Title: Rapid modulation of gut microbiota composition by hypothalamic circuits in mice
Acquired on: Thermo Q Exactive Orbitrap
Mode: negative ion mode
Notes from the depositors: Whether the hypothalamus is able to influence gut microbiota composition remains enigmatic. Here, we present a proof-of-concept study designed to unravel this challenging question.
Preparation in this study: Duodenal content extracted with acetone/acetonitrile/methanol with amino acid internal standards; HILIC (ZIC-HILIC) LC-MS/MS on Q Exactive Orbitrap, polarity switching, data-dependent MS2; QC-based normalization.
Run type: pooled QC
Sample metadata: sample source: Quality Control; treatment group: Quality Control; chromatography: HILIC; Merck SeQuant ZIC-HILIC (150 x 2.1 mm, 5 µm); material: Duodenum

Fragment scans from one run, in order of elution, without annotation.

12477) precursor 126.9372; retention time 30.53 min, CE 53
dominant, > 20 % | 82.9466
intermediate, 5–20 % | 56.2828,59.5052,69.8816,75.4573,95.7070,115.4266

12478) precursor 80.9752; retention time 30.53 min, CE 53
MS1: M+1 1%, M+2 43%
dominant, > 20 % | 59.4380

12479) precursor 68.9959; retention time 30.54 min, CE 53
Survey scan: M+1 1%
dominant, > 20 % | 53.9167,56.9532

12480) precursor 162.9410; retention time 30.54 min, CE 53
dominant, > 20 % | 61.9883
minor, ≤ 5 % | 86.7135,108.3138,131.0064

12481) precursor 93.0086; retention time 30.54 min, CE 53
dominant, > 20 % | 64.0068,65.0145,65.9986,93.0102
intermediate, 5–20 % | 62.0334

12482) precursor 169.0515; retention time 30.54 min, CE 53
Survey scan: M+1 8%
dominant, > 20 % | 66.0898,70.9393,83.0146,85.0301,143.1177

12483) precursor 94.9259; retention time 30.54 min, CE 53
dominant, > 20 % | 61.5010,73.2318,77.7256,90.8338,94.9259

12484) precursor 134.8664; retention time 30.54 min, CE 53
dominant, > 20 % | 65.0144,91.9899,92.0260,134.8669
intermediate, 5–20 % | 99.9268,108.9222

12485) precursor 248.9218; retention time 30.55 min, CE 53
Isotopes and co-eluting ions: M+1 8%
dominant, > 20 % | 52.2585,61.7999,66.4273,67.6908,78.0110,83.7055,99.9269

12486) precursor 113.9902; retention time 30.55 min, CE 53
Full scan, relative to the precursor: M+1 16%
dominant, > 20 % | 50.0046,52.5525,68.9962,69.9994,70.1497,74.4072

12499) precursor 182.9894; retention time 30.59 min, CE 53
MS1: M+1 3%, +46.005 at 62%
dominant, > 20 % | 68.9959,112.9872

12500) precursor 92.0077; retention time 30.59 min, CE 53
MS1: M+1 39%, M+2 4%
dominant, > 20 % | 57.1938,78.7630,82.7041,89.6515

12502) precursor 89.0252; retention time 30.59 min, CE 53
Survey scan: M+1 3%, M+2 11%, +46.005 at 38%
dominant, > 20 % | 89.0252
intermediate, 5–20 % | 52.6789,64.0777,71.2481,77.0976

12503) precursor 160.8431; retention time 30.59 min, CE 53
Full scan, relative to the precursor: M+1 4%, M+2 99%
dominant, > 20 % | 91.9500,91.9924,142.9309,160.8438
intermediate, 5–20 % | 51.0299

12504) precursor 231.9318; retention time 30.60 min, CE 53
dominant, > 20 % | 61.9884
intermediate, 5–20 % | 90.8785,99.9270,118.9361,128.0627

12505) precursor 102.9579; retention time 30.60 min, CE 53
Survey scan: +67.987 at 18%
dominant, > 20 % | 59.0541,61.9886,66.9545,91.9906

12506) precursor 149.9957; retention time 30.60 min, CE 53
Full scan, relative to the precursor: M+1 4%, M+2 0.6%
dominant, > 20 % | 60.1864,63.1723,65.0578,74.7213,77.2739,92.9295,138.8458

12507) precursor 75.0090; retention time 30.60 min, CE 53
dominant, > 20 % | 56.0679,58.4611,75.0092

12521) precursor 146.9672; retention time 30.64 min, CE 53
dominant, > 20 % | 61.9884

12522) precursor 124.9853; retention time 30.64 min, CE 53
dominant, > 20 % | 61.9884
minor, ≤ 5 % | 52.3486,53.8176,61.2620,63.7331,72.6381,74.4760,91.9880,112.0172,120.5760

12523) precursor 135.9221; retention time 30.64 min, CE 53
dominant, > 20 % | 61.9884
intermediate, 5–20 % | 106.9035,115.8652

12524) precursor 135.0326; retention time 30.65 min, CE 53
dominant, > 20 % | 65.0148,92.0262,135.0330
intermediate, 5–20 % | 66.0098,69.9620,92.9488,99.9266

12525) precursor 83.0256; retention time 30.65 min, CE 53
dominant, > 20 % | 83.0255

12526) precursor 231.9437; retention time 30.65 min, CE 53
dominant, > 20 % | 61.9884,99.9269
intermediate, 5–20 % | 87.0868,91.9917

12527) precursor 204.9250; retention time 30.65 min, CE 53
dominant, > 20 % | 61.9883
intermediate, 5–20 % | 55.5566,91.9915,195.1204

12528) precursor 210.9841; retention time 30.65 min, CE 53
dominant, > 20 % | 75.2292,75.6330,77.5723,87.6275,89.4962,89.5858,91.9922,121.1289

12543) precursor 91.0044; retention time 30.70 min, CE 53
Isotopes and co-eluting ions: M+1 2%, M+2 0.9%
dominant, > 20 % | 50.0291,80.2795

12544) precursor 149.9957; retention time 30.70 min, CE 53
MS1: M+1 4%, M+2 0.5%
dominant, > 20 % | 91.9907,106.0059,144.1786,149.9958

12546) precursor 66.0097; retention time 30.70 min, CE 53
dominant, > 20 % | 66.0098
minor, ≤ 5 % | 50.4445,51.1281

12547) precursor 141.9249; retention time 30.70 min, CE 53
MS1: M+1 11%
dominant, > 20 % | 61.9885,99.9268,109.9354
intermediate, 5–20 % | 76.9084

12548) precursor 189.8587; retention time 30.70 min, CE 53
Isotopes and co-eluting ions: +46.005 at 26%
dominant, > 20 % | 61.9885,91.9898,131.1309,143.8663,161.8766
intermediate, 5–20 % | 61.9463,97.9539

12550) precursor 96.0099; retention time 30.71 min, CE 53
dominant, > 20 % | 50.0034,68.0142,91.5954,96.0099
intermediate, 5–20 % | 51.2613,52.5271,58.8725,65.2597,91.4239

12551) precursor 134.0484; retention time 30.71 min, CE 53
dominant, > 20 % | 59.9717,90.0105,107.0372,134.0492

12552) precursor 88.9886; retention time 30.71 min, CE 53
dominant, > 20 % | 53.0064,54.2570,55.5250,57.6363,58.0271,64.4223,68.2200,69.1854,84.7449

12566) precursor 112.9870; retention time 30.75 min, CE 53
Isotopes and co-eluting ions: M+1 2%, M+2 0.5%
dominant, > 20 % | 68.9959
minor, ≤ 5 % | 112.9873

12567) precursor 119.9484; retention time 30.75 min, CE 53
dominant, > 20 % | 61.9883

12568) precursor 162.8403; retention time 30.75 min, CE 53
dominant, > 20 % | 61.9883
intermediate, 5–20 % | 162.8406
minor, ≤ 5 % | 91.9935

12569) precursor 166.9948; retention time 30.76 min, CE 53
dominant, > 20 % | 68.9958,91.9909
intermediate, 5–20 % | 61.9503,106.1268

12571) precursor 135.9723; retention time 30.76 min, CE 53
dominant, > 20 % | 61.9884,135.9724
intermediate, 5–20 % | 54.3911,71.8377,91.9925,97.5777,122.4716,125.4075

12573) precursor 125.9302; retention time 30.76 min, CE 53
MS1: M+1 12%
dominant, > 20 % | 50.4819,76.3175,82.6147,93.0435,125.9308
